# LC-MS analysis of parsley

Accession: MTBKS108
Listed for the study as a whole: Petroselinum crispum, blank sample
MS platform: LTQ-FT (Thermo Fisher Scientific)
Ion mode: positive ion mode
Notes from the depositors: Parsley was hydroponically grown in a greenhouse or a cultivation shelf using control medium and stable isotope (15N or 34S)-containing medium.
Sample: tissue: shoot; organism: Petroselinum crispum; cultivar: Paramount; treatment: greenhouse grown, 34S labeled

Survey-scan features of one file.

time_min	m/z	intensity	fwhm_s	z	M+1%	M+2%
46.98	467.2857	2.5e4	12	1	21	-
47.01	650.0682	3.0e4	13	-	-	-
47.03	538.3595	3.2e4	13	1	30	-
47.03	596.1855	2.6e4	20	-	-	-
47.07	526.2371	2.9e4	12	-	-	-
47.07	613.9334	2.4e4	20	-	-	-
47.10	1189.2560	7.7e4	18	1	59	18
47.10	553.2864	2.5e4	17	-	-	-
47.13	526.2452	3.2e4	14	-	-	-
47.17	486.2795	2.8e4	16	-	-	-
47.17	650.4335	2.4e4	14	1	20	-
47.20	605.3754	9.9e4	14	1	30	-
47.20	526.2180	3.7e4	20	-	-	-
47.20	581.6065	3.6e4	22	-	-	-
47.20	594.2772	3.4e4	12	1	27	-
47.20	643.3313	2.8e4	14	1	30	-
47.20	596.1369	2.2e4	17	-	-	-
47.23	581.6007	3.1e4	18	-	-	-
47.23	526.2133	2.9e4	28	-	-	-
47.23	650.0223	2.9e4	22	-	-	-
47.27	498.2553	5.8e4	12	1	18	-
47.27	449.1084	2.4e4	12	-	-	-
47.27	537.1250	2.4e4	16	-	-	-
47.27	475.2179	2.3e4	12	-	-	-
47.30	541.2449	1.0e5	16	1	23	9
47.30	548.3471	8.4e4	16	1	24	-
47.30	523.3486	3.8e4	24	-	-	-
47.30	339.0925	3.3e4	16	-	-	-
47.30	525.2711	3.2e4	10	1	21	-
47.30	632.2563	2.3e4	18	-	-	-
47.33	592.3550	1.1e5	18	1	23	7
47.33	510.2552	9.7e4	16	1	25	-
47.33	434.2026	5.8e4	22	1	22	-
47.33	669.1679	3.5e4	22	1	31	-
47.33	650.0324	3.3e4	23	-	-	-
47.33	736.7012	2.2e4	42	-	-	-
47.33	485.2683	2.1e4	16	-	-	-
47.36	535.1090	8.9e4	14	1	22	-
47.36	492.2447	4.3e4	20	1	23	-
47.36	415.1715	3.1e4	18	1	17	-
47.36	1381.2696	2.3e4	20	-	-	-
47.40	1245.3182	5.7e4	17	1	60	43
47.40	613.9136	2.5e4	16	-	-	-
47.40	783.1998	2.3e4	17	1	44	-
47.43	1051.2601	4.1e4	13	1	58	16
47.43	183.0864	2.5e4	23	-	-	-
47.47	784.4375	8.3e4	13	1	34	7
47.47	581.6222	3.6e4	23	-	-	-
47.47	650.0440	3.2e4	35	1	16	-
47.47	480.4715	2.6e4	19	-	-	-
47.47	736.7200	2.1e4	15	2	79	-
47.47	552.5394	2.1e4	33	-	-	-
47.54	476.2496	5.5e4	17	1	21	-
47.54	1215.3079	4.1e4	19	1	63	33
47.54	477.1397	2.7e4	19	1	23	-
47.54	480.4786	2.1e4	9	-	-	-
47.58	436.2181	3.1e4	23	1	34	-
47.58	581.6434	2.8e4	8	-	-	-
47.58	526.2549	2.6e4	10	-	-	-
47.61	479.1190	7.2e4	27	1	23	-
47.61	663.2674	4.2e4	17	1	34	-
47.64	592.2245	3.2e4	16	1	23	-
47.64	460.2182	3.0e4	14	-	-	-
47.64	793.2568	2.3e4	12	1	47	-
47.68	451.0875	5.8e4	18	1	26	-
47.68	593.2813	4.8e4	14	1	27	-
47.68	183.0859	2.1e4	39	-	-	-
47.71	697.1620	9.9e4	14	1	30	-
47.71	525.3639	5.5e4	16	1	22	-
47.71	468.1141	2.4e4	18	1	18	-
47.74	459.1500	2.9e4	17	1	29	-
47.78	997.3199	4.0e4	11	1	43	-
47.78	823.2668	3.5e4	14	1	40	-
47.78	342.2305	3.4e4	13	2	27	-
47.78	375.1553	3.4e4	17	1	21	-
47.78	476.2888	3.0e4	12	-	-	-
47.81	649.4014	2.9e4	13	1	36	-
47.84	462.2339	2.4e4	58	-	-	-
47.84	526.2516	2.4e4	7	-	-	-
47.84	736.7351	2.3e4	25	-	-	-
47.90	1083.2651	5.3e4	20	1	46	-
47.90	581.6316	3.0e4	18	-	-	-
47.90	997.2642	2.4e4	13	1	56	19
47.90	690.6846	2.3e4	30	-	-	-
47.93	737.2304	1.1e5	12	1	38	9
47.93	434.2025	1.1e5	20	1	19	-
47.93	399.1653	3.5e4	18	1	22	-
47.93	828.4641	2.8e4	14	1	33	-
47.96	585.2712	1.1e5	14	1	25	9
47.96	592.3734	7.5e4	18	1	26	-
47.96	636.3814	5.7e4	16	1	30	-
47.96	569.2974	3.1e4	14	1	24	-
47.96	592.3552	2.2e4	16	1	24	-
48.00	464.2496	7.4e4	14	1	19	-
48.00	677.2831	3.8e4	16	-	-	-
48.00	578.2093	2.9e4	13	-	-	-
48.00	391.2847	2.3e4	76	-	-	-
48.03	681.1677	8.5e4	13	1	35	8
48.03	507.1868	6.2e4	14	1	27	-
48.03	542.2243	5.0e4	16	1	25	-
48.03	581.6387	3.3e4	24	-	-	-
48.03	436.2184	3.3e4	16	-	-	-
48.03	526.2445	3.1e4	9	-	-	-
48.03	480.4844	2.3e4	22	-	-	-
48.07	723.1418	6.0e4	13	1	29	-
48.07	339.0926	3.4e4	13	-	-	-
48.07	492.2447	2.5e4	14	-	-	-
48.11	654.1752	1.2e5	7	-	-	-
48.11	521.1301	8.5e4	10	1	26	-
48.11	670.1995	2.8e4	8	1	29	-
48.11	1119.3805	2.6e4	10	1	60	-
48.11	1123.3170	2.4e4	12	1	58	-
48.14	183.0865	3.0e4	40	-	-	-
48.17	1301.2244	7.1e4	13	1	65	28
48.17	1301.1489	2.2e4	10	1	85	-
48.27	581.6022	6.8e4	9	-	-	-
48.27	526.2101	6.5e4	7	-	-	-
48.27	650.0240	5.8e4	14	1	37	-
48.27	613.9127	5.2e4	19	-	-	-
48.27	480.4554	4.6e4	12	-	-	-
48.27	736.6895	3.8e4	11	-	-	-
48.27	442.0192	2.9e4	11	-	-	-
48.29	641.3895	6.7e4	9	-	-	-
48.29	651.2238	5.1e4	27	1	39	17
48.29	647.2489	3.3e4	19	-	-	-
48.29	651.3513	2.8e4	28	1	33	-
48.29	502.3012	2.5e4	7	-	-	-
48.32	661.1740	1.1e5	12	-	-	-
48.32	651.0944	6.0e4	23	1	19	-
48.32	654.3123	5.2e4	27	-	-	-
48.32	648.0262	4.8e4	29	-	-	-
48.32	650.1531	4.1e4	18	-	-	-
48.32	652.1972	3.4e4	18	1	29	-
48.32	325.8332	3.4e4	21	-	-	-
48.32	657.1483	3.3e4	14	-	-	-
48.32	130.4351	2.5e4	27	-	-	-
48.32	650.9617	2.5e4	26	3	87	-
48.36	130.2341	1.1e5	25	-	-	-
48.36	641.4138	9.3e4	10	-	-	-
48.36	661.2565	4.8e4	19	-	-	-
48.36	652.1879	3.4e4	20	1	29	-
48.36	661.2742	3.0e4	21	1	57	-
48.36	652.2121	2.8e4	19	1	30	-
48.36	641.3405	2.8e4	18	-	-	-
48.36	655.1055	2.5e4	21	1	62	-
48.36	1112.2584	2.2e4	29	-	-	-
48.36	642.3463	2.2e4	11	-	-	-
48.38	581.6225	8.7e4	12	-	-	-
48.38	526.2313	8.7e4	12	-	-	-
48.38	646.2195	8.5e4	12	1	51	-
48.38	656.1635	8.2e4	23	1	40	-
48.38	650.0478	8.2e4	14	1	35	12
48.38	613.9339	7.0e4	14	-	-	-
48.38	480.4712	6.0e4	16	-	-	-
48.38	552.5420	5.6e4	21	-	-	-
48.38	442.0353	4.1e4	16	-	-	-
48.38	656.1835	3.8e4	7	1	50	-
48.38	789.3383	3.3e4	14	-	-	-
48.38	850.0545	3.3e4	14	-	-	-
48.38	646.2056	3.2e4	12	-	-	-
48.38	502.3095	3.2e4	16	-	-	-
48.38	526.2146	3.0e4	16	-	-	-
48.38	409.2945	2.9e4	12	-	-	-
48.38	920.8886	2.8e4	14	-	-	-
48.38	581.6471	2.2e4	18	-	-	-
48.38	661.2832	2.1e4	14	-	-	-
48.38	693.4294	2.1e4	10	-	-	-
48.41	641.3803	8.9e4	10	-	-	-
48.41	646.2571	7.4e4	18	-	-	-
48.41	690.6670	6.2e4	18	-	-	-
48.41	736.7147	5.8e4	14	-	-	-
48.41	651.0791	4.8e4	23	1	35	-
48.41	1105.0493	4.8e4	21	-	-	-
48.41	519.1145	4.2e4	14	1	37	-
48.41	850.0395	4.0e4	33	-	-	-
48.41	409.2907	3.2e4	23	-	-	-
48.41	381.0662	3.0e4	19	-	-	-
48.41	661.2651	2.8e4	10	1	60	-
48.41	1004.5928	2.8e4	18	-	-	-
48.41	651.0498	2.8e4	27	3	63	-
48.41	642.3947	2.7e4	18	-	-	-
48.41	356.4838	2.7e4	18	-	-	-
48.41	334.8774	2.6e4	14	-	-	-
48.41	651.0179	2.5e4	23	3	68	-
48.44	656.1254	8.0e4	18	-	-	-
48.44	651.2134	5.8e4	23	1	34	-
48.44	1381.2961	5.2e4	21	-	-	-
48.44	651.2442	3.9e4	25	-	-	-
48.44	1227.8151	2.8e4	35	-	-	-
48.44	652.2028	2.6e4	18	1	36	-
48.44	650.9663	2.5e4	21	3	85	-
48.44	662.2243	2.3e4	18	-	-	-
48.46	641.3710	8.0e4	20	-	-	-
48.46	526.2247	7.2e4	9	-	-	-
48.46	661.2423	6.9e4	9	-	-	-
48.46	641.3570	4.9e4	21	-	-	-
48.46	657.1723	2.7e4	20	-	-	-
48.46	271.0605	2.6e4	25	-	-	-
48.50	650.0355	7.1e4	13	-	-	-
48.50	613.9234	5.8e4	13	-	-	-
48.50	736.7023	5.3e4	16	-	-	-
48.50	552.5328	4.7e4	25	-	-	-
48.50	519.1147	3.6e4	20	1	43	-
48.50	656.1755	2.4e4	20	-	-	-
48.50	520.3162	2.1e4	15	-	-	-
48.53	581.6120	7.6e4	22	-	-	-
48.53	462.2347	6.7e4	9	1	22	-
48.53	526.2180	6.3e4	19	-	-	-
48.53	480.4624	5.3e4	11	-	-	-
48.53	523.3489	4.8e4	9	1	36	-
48.53	710.4568	3.4e4	8	-	-	-
48.53	442.0275	3.1e4	29	-	-	-
48.53	409.2842	3.1e4	11	-	-	-
48.53	1004.5785	2.3e4	19	-	-	-
48.56	463.1247	9.8e4	14	1	21	-
48.59	636.4009	9.2e4	14	1	33	-
48.59	652.3938	2.8e4	12	-	-	-
48.59	680.4084	2.4e4	14	-	-	-
48.62	526.2077	6.1e4	8	-	-	-
48.62	442.0168	3.1e4	8	-	-	-
48.62	629.2986	2.7e4	16	1	31	-
48.62	609.3526	2.5e4	18	-	-	-
48.62	409.2772	2.5e4	14	-	-	-
48.66	787.3628	4.2e4	12	-	-	-
48.66	480.4643	3.5e4	14	-	-	-
48.69	183.0863	2.7e4	37	-	-	-
48.72	650.0574	2.6e4	8	-	-	-
48.76	548.2351	1.0e5	14	1	25	-
48.76	526.2414	4.5e4	8	-	-	-
48.76	613.9455	3.4e4	10	-	-	-
48.76	552.5535	2.8e4	18	-	-	-
48.76	1105.0772	2.5e4	13	-	-	-
48.79	642.2196	2.5e4	18	1	37	-
48.83	535.1094	6.5e4	13	1	26	-
48.86	682.1253	3.1e4	20	-	-	-
48.86	721.1997	2.8e4	18	1	45	-
48.86	850.0706	2.2e4	14	-	-	-
48.90	754.4818	6.2e4	14	1	37	-
48.90	581.6367	4.9e4	8	-	-	-
48.90	526.2439	4.7e4	10	-	-	-
48.90	650.0620	4.3e4	20	-	-	-
48.90	613.9489	3.7e4	8	-	-	-
48.90	736.7320	3.3e4	14	-	-	-
48.90	690.6886	3.0e4	22	-	-	-
48.90	581.6544	2.9e4	11	-	-	-
48.90	557.1512	2.6e4	14	-	-	-
48.90	811.2314	2.4e4	12	-	-	-
48.90	480.4882	2.2e4	10	-	-	-
48.93	183.0864	2.5e4	13	-	-	-
48.93	136.2366	2.3e4	10	-	-	-
48.96	399.1656	4.7e4	27	1	24	-
48.99	463.1243	1.0e5	17	1	25	-
48.99	682.1821	3.8e4	15	-	-	-
48.99	690.6713	2.8e4	13	-	-	-
48.99	736.7140	2.7e4	9	-	-	-
48.99	581.6103	2.7e4	7	-	-	-
49.02	417.1763	8.4e4	15	1	22	-
49.02	462.2341	7.1e4	15	-	-	-
49.05	492.2449	2.6e4	21	-	-	-
49.08	644.3505	6.0e4	17	1	34	-
49.08	291.1342	2.4e4	13	-	-	-
49.12	680.4266	4.5e4	16	1	27	-
49.12	673.3251	3.3e4	14	-	-	-
49.15	183.0865	3.0e4	48	-	-	-
49.15	564.3425	2.4e4	14	-	-	-
49.18	136.2366	3.7e4	16	-	-	-
49.18	652.3546	3.3e4	14	1	29	-
49.22	518.2244	5.4e4	14	1	24	-
49.22	681.1082	2.5e4	32	1	34	-
49.28	136.2366	3.6e4	11	-	-	-
49.28	549.1252	2.6e4	19	1	31	-
49.31	526.2407	4.5e4	21	-	-	-
49.31	393.1186	3.7e4	7	-	-	-
49.31	613.9403	3.5e4	33	-	-	-
49.31	798.5090	2.3e4	13	-	-	-
49.31	467.0959	2.2e4	11	-	-	-
49.31	466.2652	2.1e4	5	-	-	-
49.34	650.0545	4.0e4	29	-	-	-
49.34	736.7255	3.1e4	29	-	-	-
49.34	1381.3152	3.1e4	25	-	-	-
49.34	480.4784	3.0e4	33	-	-	-
49.34	1105.0677	2.8e4	25	-	-	-
49.34	526.2534	2.2e4	19	-	-	-
49.37	581.6265	4.8e4	38	-	-	-
49.37	526.2345	4.0e4	27	-	-	-
49.37	552.5450	2.5e4	42	-	-	-
49.37	850.0632	2.4e4	27	-	-	-
49.37	442.0413	2.2e4	47	-	-	-
49.40	523.3491	6.6e4	14	-	-	-
49.40	679.2562	4.2e4	18	1	52	36
49.40	700.2106	3.6e4	15	1	27	-
49.40	451.1218	2.2e4	19	-	-	-
49.44	474.1978	5.2e4	19	1	25	-
49.44	613.9332	3.5e4	12	-	-	-
49.44	690.6715	2.9e4	13	-	-	-
49.44	480.4735	2.9e4	38	-	-	-
49.44	736.7148	2.9e4	12	-	-	-
49.44	466.2658	2.6e4	12	-	-	-
49.44	565.1203	2.1e4	19	-	-	-
49.47	874.3007	1.0e5	12	1	41	15
49.47	393.1186	9.2e4	14	1	20	-
49.47	724.3577	3.2e4	14	1	47	-
49.47	488.1772	2.9e4	18	1	26	-
49.50	464.2497	4.8e4	18	-	-	-
49.50	1105.0443	2.5e4	53	-	-	-
49.50	552.5301	2.2e4	16	-	-	-
49.53	526.2250	4.4e4	38	-	-	-
49.53	581.6150	4.3e4	20	-	-	-
49.53	650.0363	3.6e4	20	-	-	-
49.53	613.9239	3.1e4	20	-	-	-
49.53	480.4663	2.8e4	16	-	-	-
49.53	552.5361	2.5e4	28	-	-	-
49.53	642.2197	2.4e4	20	1	43	-
49.57	538.3592	3.5e4	8	-	-	-
49.57	510.2553	2.3e4	14	-	-	-
49.60	581.6041	2.6e4	25	-	-	-
49.64	661.3843	7.4e4	14	1	30	-
49.64	594.2405	2.3e4	17	-	-	-
49.64	823.2319	2.3e4	15	-	-	-
49.64	521.3331	2.2e4	19	1	31	-
49.67	717.3507	2.3e4	12	-	-	-
49.67	596.2564	2.3e4	15	1	25	-
49.67	339.7083	2.2e4	15	-	-	-
49.71	608.3685	2.9e4	15	1	32	-
49.71	526.2429	2.5e4	19	-	-	-
49.71	436.2183	2.1e4	21	-	-	-
49.74	1417.3224	1.2e5	17	1	65	34
49.78	677.2831	5.8e4	17	1	29	-
49.82	737.0974	4.3e4	11	-	-	-
49.82	1165.2915	4.0e4	13	1	49	18
49.88	581.6446	2.7e4	25	-	-	-
49.88	526.2519	2.5e4	21	-	-	-
49.88	476.2495	2.2e4	8	-	-	-
49.92	1387.3094	7.5e4	25	1	62	-
49.92	607.1671	7.1e4	14	1	26	-
49.92	584.2562	3.5e4	14	1	26	-
49.92	425.0931	2.7e4	25	-	-	-
49.95	530.1878	5.0e4	20	1	23	-
49.95	440.2497	4.0e4	14	1	19	-
49.95	581.6315	3.3e4	6	-	-	-
49.95	513.1613	2.4e4	20	1	32	-
49.99	995.3063	2.7e4	18	1	64	25
50.02	545.2029	5.3e4	14	1	34	-
50.02	654.2981	2.7e4	18	1	27	-
50.02	1301.3099	2.4e4	51	-	-	-
50.05	472.1456	2.1e4	12	-	-	-
50.08	361.7216	4.9e4	14	2	31	-
50.08	510.2553	2.8e4	20	-	-	-
50.08	353.2083	2.4e4	16	2	49	-
50.12	379.2402	3.5e4	14	2	27	-
50.12	705.4106	2.6e4	16	-	-	-
50.16	565.1563	3.3e4	55	1	35	-
50.16	609.3492	3.1e4	20	1	30	-
50.16	504.3387	2.9e4	16	1	31	-
50.16	183.0860	2.2e4	41	-	-	-
50.16	613.9375	2.1e4	12	-	-	-
50.19	526.2528	2.5e4	12	-	-	-
50.19	549.2914	2.1e4	12	1	21	-
50.22	449.2387	8.2e4	14	1	19	-
50.22	317.1960	3.8e4	16	1	14	-
50.22	914.4985	2.6e4	12	1	49	17
50.22	650.0500	2.5e4	12	-	-	-
50.25	486.2552	5.3e4	16	1	20	-
50.25	464.2496	4.5e4	14	1	17	29
50.25	535.1090	2.6e4	26	-	-	-
50.28	730.3509	1.1e5	20	1	33	7
50.28	538.3593	2.6e4	20	1	34	-
50.32	462.2339	9.1e4	16	1	19	-
50.32	474.1611	3.3e4	16	1	18	-
50.32	521.3329	2.5e4	18	1	29	-
50.39	607.1668	4.8e4	14	1	36	19
50.39	553.1559	3.7e4	15	1	26	-
50.39	526.2171	2.4e4	10	-	-	-
50.42	683.3860	3.5e4	15	1	21	-
50.45	183.0860	2.5e4	66	-	-	-
50.45	480.4699	2.2e4	27	-	-	-
50.49	401.2533	4.6e4	14	2	37	-
50.49	383.7345	4.2e4	11	2	29	-
50.49	483.1861	3.4e4	9	1	30	-
50.49	510.2552	2.2e4	19	1	24	-
50.53	425.0929	3.0e4	16	-	-	-
50.53	1199.2759	2.4e4	25	1	64	25
50.53	500.2134	2.4e4	21	1	37	-
50.53	375.2214	2.2e4	10	2	41	-
50.56	1169.2642	8.8e4	26	1	55	26
50.56	436.2182	4.6e4	21	1	19	-
50.56	581.6268	3.5e4	10	-	-	-
50.56	526.2349	3.3e4	21	-	-	-
50.56	650.0512	3.3e4	15	-	-	-
50.59	483.1868	3.0e4	10	1	34	-
50.59	440.2494	2.7e4	13	-	-	-
50.59	741.2039	2.4e4	18	-	-	-
50.59	552.5438	2.2e4	14	-	-	-
50.63	103.8246	2.3e4	14	-	-	-
50.63	1381.2879	2.1e4	22	-	-	-
50.66	1285.2759	4.8e4	18	1	62	24
50.66	526.2127	3.0e4	15	-	-	-
50.66	581.6059	2.9e4	10	-	-	-
50.66	613.9168	2.2e4	29	-	-	-
50.73	459.2228	5.0e4	20	1	20	-
